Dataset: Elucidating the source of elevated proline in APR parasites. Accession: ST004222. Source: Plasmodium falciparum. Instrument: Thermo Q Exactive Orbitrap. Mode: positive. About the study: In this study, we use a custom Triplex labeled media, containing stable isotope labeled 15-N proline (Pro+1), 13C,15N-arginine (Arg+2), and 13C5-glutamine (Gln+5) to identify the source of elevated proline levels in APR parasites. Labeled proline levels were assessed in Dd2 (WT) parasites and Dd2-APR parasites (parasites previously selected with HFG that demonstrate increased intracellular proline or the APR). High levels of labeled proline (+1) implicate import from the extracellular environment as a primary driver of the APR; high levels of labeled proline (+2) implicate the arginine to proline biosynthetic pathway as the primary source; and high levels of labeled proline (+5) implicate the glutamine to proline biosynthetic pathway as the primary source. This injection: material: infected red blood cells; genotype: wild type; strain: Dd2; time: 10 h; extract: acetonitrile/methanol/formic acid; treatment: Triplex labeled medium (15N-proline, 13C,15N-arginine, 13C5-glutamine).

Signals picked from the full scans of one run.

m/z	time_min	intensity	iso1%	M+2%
301.285	6.73	2.5e5	-	-
774.565	6.74	2.1e5	-	-
776.580	6.74	3.3e5	45	-
146.981	6.75	5.0e5	-	-
77.038	6.75	2.6e5	-	-
218.101	6.75	5.6e5	-	-
139.988	6.76	2.3e5	-	-
77.038	6.76	2.5e5	-	-
101.071	6.78	8.7e5	6	-
182.082	6.78	1.1e6	9	-
165.055	6.78	5.0e5	-	-
136.076	6.78	4.0e5	11	-
77.038	6.78	2.7e5	-	-
226.045	6.79	4.8e5	9	-
406.133	6.79	3.6e5	-	-
200.086	6.80	2.0e5	-	-
365.278	6.84	6.2e5	21	-
343.296	6.84	3.2e5	20	-
292.133	6.84	2.6e5	15	-
250.178	6.84	2.5e5	15	-
146.165	6.85	6.9e5	-	-
129.139	6.85	2.1e5	-	-
77.038	6.86	2.7e5	8	-
123.092	6.86	2.1e5	-	-
132.102	6.88	5.4e5	-	-
704.487	6.88	2.9e5	39	-
203.223	6.88	2.1e5	-	-
101.071	6.90	7.7e5	-	-
90.977	6.90	4.5e5	-	-
192.160	6.91	2.5e5	13	-
118.065	6.92	9.8e5	-	-
132.102	6.92	1.4e6	-	-
176.066	6.92	3.9e5	7	-
90.977	6.96	4.0e5	-	-
125.000	6.96	2.4e5	-	-
701.457	6.96	2.0e5	-	-
700.454	6.97	5.0e5	-	-
694.467	6.98	2.6e5	-	-
146.981	6.99	6.6e5	-	-
121.966	6.99	2.1e5	-	-
182.986	6.99	8.2e5	-	-
141.959	6.99	4.2e5	-	-
785.654	6.99	2.9e5	46	-
77.038	6.99	2.8e5	-	-
159.970	6.99	2.5e5	-	-
698.438	7.00	2.9e5	-	-
150.059	7.00	2.1e5	-	-
228.098	7.00	2.6e5	13	-
676.456	7.01	1.1e6	36	-
759.638	7.03	2.2e5	43	17
132.102	7.04	1.5e6	6	-
86.096	7.04	9.7e5	7	-
146.165	7.04	4.4e5	-	-
176.066	7.04	4.0e5	-	-
733.622	7.05	7.0e5	-	-
90.977	7.05	4.6e5	-	-
664.456	7.06	4.7e5	-	-
757.623	7.06	3.3e5	-	-
165.114	7.06	3.9e5	-	-
734.626	7.07	3.5e5	24	-
666.435	7.08	5.7e5	39	-
144.982	7.09	1.6e6	-	-
260.125	7.09	8.3e5	10	-
146.981	7.09	7.4e5	4	-
88.076	7.09	2.6e5	-	-
672.422	7.12	1.1e6	41	7
740.409	7.12	3.9e5	34	12
753.589	7.13	5.8e5	41	-
717.591	7.13	4.6e5	44	-
80.616	7.15	2.0e5	-	-
751.573	7.16	6.9e5	42	-
158.941	7.16	3.5e5	-	-
728.574	7.16	4.2e5	-	-
739.573	7.17	5.6e5	42	12
78.173	7.17	2.6e5	-	-
158.973	7.17	4.9e5	-	-
702.563	7.17	2.7e5	-	-
658.406	7.17	2.6e5	-	-
226.987	7.18	1.5e6	-	-
144.982	7.18	1.1e6	-	-
304.895	7.18	4.4e5	-	-
771.353	7.18	4.3e5	-	-
146.981	7.18	4.3e5	-	-
420.886	7.18	4.1e5	-	-
158.956	7.18	3.5e5	-	-
80.727	7.18	3.0e5	-	-
556.860	7.18	2.1e5	-	-
182.985	7.18	2.0e5	-	-
80.616	7.18	8.1e5	-	-
726.059	7.18	6.4e5	-	-
624.848	7.18	2.4e5	-	-
216.923	7.19	1.2e6	-	-
636.882	7.19	8.5e5	9	-
793.545	7.19	5.6e5	-	-
668.871	7.19	3.6e5	-	-
80.615	7.19	2.6e5	-	-
132.003	7.20	1.2e6	-	-
228.620	7.20	4.9e5	-	-
218.920	7.20	4.5e5	-	-
430.687	7.20	2.4e5	-	-
92.981	7.20	4.2e5	-	-
220.167	7.20	3.5e5	-	-
431.147	7.20	3.3e5	-	-
794.548	7.20	2.3e5	-	-
185.115	7.21	1.4e6	13	-
500.906	7.21	1.0e6	-	-
70.540	7.21	9.2e5	-	-
78.094	7.21	7.7e5	-	-
199.991	7.21	4.2e5	-	-
80.948	7.21	3.8e5	-	-
107.727	7.21	3.3e5	-	-
85.649	7.21	2.9e5	-	-
488.873	7.21	2.8e5	-	-
91.980	7.21	8.9e5	-	-
218.152	7.21	6.6e5	-	-
228.623	7.21	4.7e5	-	-
352.898	7.21	4.0e5	-	-
90.730	7.21	2.9e5	-	-
78.093	7.21	2.6e5	-	-
737.360	7.21	3.9e5	83	-
703.366	7.21	3.2e5	-	-
704.869	7.22	8.0e5	-	-
701.560	7.22	5.0e5	-	-
431.154	7.22	3.5e5	-	-
237.075	7.22	3.1e5	-	-
724.546	7.22	1.5e6	-	-
90.986	7.22	9.3e5	-	-
70.539	7.22	2.8e5	-	-
692.836	7.22	2.2e5	-	-
277.098	7.22	2.2e5	-	-
269.079	7.23	2.0e5	-	-
157.995	7.23	2.0e5	-	-
158.913	7.24	9.1e5	-	-
712.546	7.24	8.9e5	29	-
225.302	7.24	4.9e5	-	-
226.970	7.24	4.6e5	-	-
176.975	7.24	2.2e5	-	-
159.017	7.24	9.4e5	-	-
158.987	7.24	7.8e5	-	-
413.267	7.24	3.4e5	-	-
158.975	7.24	2.0e5	-	-
225.299	7.25	4.8e5	-	-
779.529	7.25	2.3e5	-	-
77.038	7.25	2.2e5	-	-
226.961	7.26	1.2e6	-	-
78.094	7.26	5.4e5	-	-
689.560	7.27	4.2e5	-	-
226.926	7.27	2.4e5	-	-
226.912	7.27	1.2e6	-	-
158.985	7.27	6.7e5	-	-
362.742	7.27	2.2e5	-	-
158.942	7.28	6.2e5	-	-
101.079	7.28	4.6e5	-	-
158.958	7.28	6.2e5	-	-
91.000	7.28	5.6e5	-	-
690.563	7.28	2.2e5	-	-
675.545	7.29	8.7e5	41	-
90.986	7.29	5.6e5	-	-
281.905	7.29	1.9e5	-	-
226.861	7.29	1.3e6	-	-
304.895	7.30	8.9e5	-	-
440.870	7.30	2.5e5	-	-
226.992	7.30	5.6e5	-	-
765.514	7.30	4.7e5	43	-
572.333	7.30	4.6e5	39	-
159.019	7.30	4.3e5	-	-
236.907	7.30	3.1e5	-	-
90.968	7.31	3.9e5	-	-
640.321	7.31	2.1e5	53	-
103.956	7.31	2.7e5	-	-
227.045	7.32	4.9e5	-	-
90.986	7.32	3.3e5	-	-
683.511	7.32	2.0e5	-	-
226.912	7.33	6.7e5	-	-
550.352	7.33	1.9e5	-	-
77.038	7.33	2.4e5	-	-
121.966	7.34	2.9e5	-	-
113.964	7.34	2.1e5	-	-
182.986	7.34	9.9e5	-	-
141.959	7.34	6.5e5	-	-
138.996	7.34	3.3e5	-	-
110.020	7.34	3.2e5	-	-
126.137	7.34	1.3e6	-	-
150.078	7.35	2.8e5	-	-
98.512	7.35	3.0e5	-	-
162.050	7.37	8.1e5	-	-
298.026	7.37	3.7e5	-	-
77.038	7.37	2.7e5	-	-
98.512	7.37	2.2e5	-	-
171.104	7.37	2.8e5	-	-
227.044	7.37	2.4e5	-	-
307.079	7.37	2.0e5	-	-
118.086	7.38	5.4e5	-	-
510.039	7.38	3.1e5	19	-
442.051	7.38	2.2e5	-	-
72.081	7.38	2.1e5	-	-
238.088	7.39	2.3e5	-	-
184.986	7.40	2.0e5	-	-
132.102	7.40	3.1e5	-	-
165.114	7.40	2.2e5	-	-
159.969	7.41	1.9e5	-	-
142.948	7.42	1.0e6	-	-
594.838	7.43	2.2e5	-	-
390.875	7.43	4.2e5	-	-
458.863	7.43	3.1e5	-	-
526.850	7.43	2.7e5	-	-
254.900	7.44	1.3e6	-	-
322.887	7.44	1.0e6	-	-
300.905	7.44	4.3e5	-	-
564.320	7.44	2.2e5	-	-
660.422	7.44	2.1e5	41	-
728.410	7.44	2.1e5	37	-
232.918	7.44	1.4e6	-	-
530.359	7.44	3.6e5	35	-
172.095	7.44	2.9e5	9	-
186.912	7.44	2.1e5	-	-
598.347	7.44	2.0e5	-	-
374.859	7.44	5.3e5	-	-
250.178	7.44	3.1e5	13	-
442.846	7.44	2.8e5	-	-
638.440	7.44	2.2e5	39	-
542.338	7.44	2.2e5	27	-
510.834	7.44	2.1e5	-	-
306.871	7.45	6.4e5	-	-
352.877	7.45	2.1e5	-	-
284.889	7.46	1.5e6	-	-
404.848	7.46	7.1e5	-	-
121.966	7.46	4.2e5	-	-
426.831	7.46	3.6e5	-	-
123.965	7.46	2.2e5	-	-
110.020	7.46	2.0e5	-	-
108.084	7.46	1.3e6	-	-
106.086	7.46	2.4e5	-	-
742.743	7.46	2.2e5	-	-
118.065	7.47	1.0e6	-	-
124.938	7.47	8.7e5	-	-
502.826	7.47	8.1e5	-	-
244.897	7.47	6.2e5	-	-
622.785	7.47	4.9e5	-	-
524.808	7.47	2.8e5	-	-
508.377	7.47	9.2e5	31	5
150.113	7.47	4.8e5	-	-
371.037	7.47	2.4e5	12	-
349.055	7.47	2.2e5	-	-
137.046	7.48	3.5e5	-	-
217.155	7.48	2.5e5	11	-
518.800	7.48	3.0e5	-	-
398.840	7.49	8.3e5	-	-
420.822	7.49	2.7e5	-	-
278.881	7.49	1.3e6	-	-
300.863	7.49	6.3e5	-	-
260.871	7.49	3.6e5	-	-
248.892	7.49	3.5e5	-	-
534.774	7.49	2.4e5	-	-
322.845	7.49	2.1e5	-	-
414.814	7.49	6.4e5	-	-
182.902	7.49	2.7e5	-	-
436.797	7.49	2.2e5	-	-
88.047	7.50	3.4e5	-	-
242.926	7.50	3.0e5	-	-
77.038	7.50	2.8e5	-	-
73.047	7.50	2.7e5	-	-
338.819	7.50	2.6e5	-	-
106.951	7.50	2.1e5	-	-
594.378	7.50	2.0e5	-	-
316.837	7.50	7.5e5	-	-
452.771	7.50	2.5e5	-	-
294.855	7.51	1.2e6	-	-
105.074	7.51	7.7e5	9	-
264.866	7.51	5.6e5	-	-
430.788	7.51	4.6e5	-	-
354.793	7.51	3.7e5	-	-
276.845	7.51	3.4e5	-	-
107.081	7.51	2.7e5	-	-
546.334	7.51	6.1e5	24	-
566.279	7.51	4.0e5	25	36
438.755	7.51	3.1e5	-	-
164.009	7.51	3.0e5	-	-
468.745	7.51	3.0e5	-	-
632.333	7.51	2.7e5	33	-
494.361	7.51	2.4e5	-	-
590.359	7.51	2.2e5	39	-
198.876	7.52	1.2e6	-	-
183.996	7.52	1.1e6	-	-
258.900	7.52	8.3e5	-	-
348.827	7.52	4.5e5	-	-
544.318	7.52	3.4e5	33	-
446.762	7.52	3.4e5	-	-
263.944	7.52	3.0e5	-	-
432.788	7.52	2.9e5	-	-
302.822	7.52	2.1e5	-	-
332.811	7.52	9.5e5	-	-
532.318	7.52	8.6e5	30	8
121.966	7.52	6.8e5	-	-
123.965	7.52	3.3e5	-	-
416.773	7.52	2.6e5	-	-
105.954	7.52	2.5e5	-	-
347.906	7.52	2.3e5	-	-
370.767	7.53	5.4e5	-	-
386.783	7.53	2.8e5	-	-
334.809	7.53	2.0e5	-	-
190.912	7.53	1.6e6	-	-
280.840	7.53	1.2e6	-	-
292.819	7.53	2.8e5	-	-
350.783	7.53	2.3e5	-	-
510.785	7.53	2.0e5	-	-
454.729	7.53	4.6e5	-	-
252.046	7.53	3.2e5	-	-
538.690	7.53	2.9e5	-	-
318.796	7.53	2.8e5	-	-
456.727	7.53	2.3e5	-	-
448.763	7.54	6.0e5	-	-
298.812	7.54	5.1e5	-	-
112.896	7.54	4.9e5	-	-
402.757	7.54	4.3e5	-	-
282.838	7.54	2.9e5	-	-
352.816	7.54	2.9e5	-	-
554.665	7.54	2.9e5	-	-
268.855	7.54	2.7e5	-	-
426.823	7.54	2.3e5	-	-
484.718	7.54	2.1e5	-	-
176.894	7.54	1.4e6	-	-
380.775	7.54	1.3e6	-	-
364.801	7.54	9.5e5	-	-
348.785	7.54	7.8e5	-	-
386.741	7.54	7.5e5	-	-
442.797	7.54	5.5e5	5	36
382.773	7.54	5.1e5	-	-
542.733	7.54	4.8e5	-	-
358.835	7.54	4.6e5	-	-
464.737	7.54	4.0e5	-	-
366.799	7.54	3.4e5	-	-
216.848	7.54	3.4e5	-	-
418.731	7.54	3.2e5	-	-
548.699	7.54	2.8e5	-	-
532.725	7.54	2.6e5	-	-
460.769	7.54	2.6e5	-	-
582.297	7.54	2.5e5	29	-
544.730	7.54	2.5e5	-	-
616.686	7.54	2.2e5	-	-
450.761	7.54	2.1e5	-	-
420.729	7.54	2.1e5	-	-
486.718	7.54	2.0e5	-	-
310.829	7.55	9.7e5	-	-
458.771	7.55	6.7e5	-	-
470.703	7.55	4.6e5	-	-
526.759	7.55	4.5e5	-	-
374.809	7.55	3.0e5	-	-
388.739	7.55	2.8e5	-	-
192.911	7.55	2.6e5	-	-
334.770	7.55	2.3e5	-	-
432.747	7.55	2.1e5	-	-
138.996	7.55	7.6e5	-	-
113.964	7.55	6.9e5	-	-
121.966	7.55	6.6e5	-	-
139.988	7.55	5.8e5	-	-
103.956	7.55	4.7e5	-	-
154.991	7.55	4.3e5	-	-
552.263	7.56	1.2e6	32	41
159.969	7.56	9.9e5	-	-
110.020	7.56	9.0e5	-	-
98.512	7.56	6.5e5	-	-
172.957	7.56	3.3e5	-	-
123.965	7.56	3.1e5	-	-
305.900	7.56	3.1e5	-	-
287.889	7.56	2.7e5	-	-
328.916	7.56	2.4e5	-	-
312.827	7.56	2.3e5	-	-
345.890	7.56	2.1e5	-	-
195.978	7.57	7.3e5	-	-
350.907	7.57	5.5e5	-	-
514.307	7.57	3.2e5	30	45
402.878	7.57	2.5e5	-	-
77.038	7.57	2.9e5	-	-
120.066	7.57	2.5e5	-	-
266.945	7.57	1.3e6	-	-
102.055	7.57	3.9e5	-	-
386.904	7.57	2.4e5	-	-
130.050	7.58	1.1e6	-	-
223.973	7.58	9.2e5	8	15
106.069	7.58	7.3e5	-	-
250.971	7.58	7.2e5	-	-
213.015	7.58	7.1e5	-	-
522.357	7.58	6.7e5	-	-
261.929	7.58	6.4e5	-	-
644.274	7.58	3.9e5	36	-
334.933	7.58	3.8e5	-	-
207.999	7.58	3.2e5	-	-
245.955	7.58	3.1e5	-	-
268.943	7.58	2.7e5	-	-
84.044	7.58	2.7e5	-	-
152.074	7.58	2.0e5	-	-
602.263	7.58	7.5e5	-	-
88.058	7.58	4.6e5	-	-
230.988	7.58	2.8e5	-	-
480.346	7.60	1.5e6	28	5
603.267	7.60	2.1e5	-	-
104.107	7.60	1.3e6	-	-
77.038	7.61	2.9e5	-	-
646.290	7.62	4.6e5	37	22
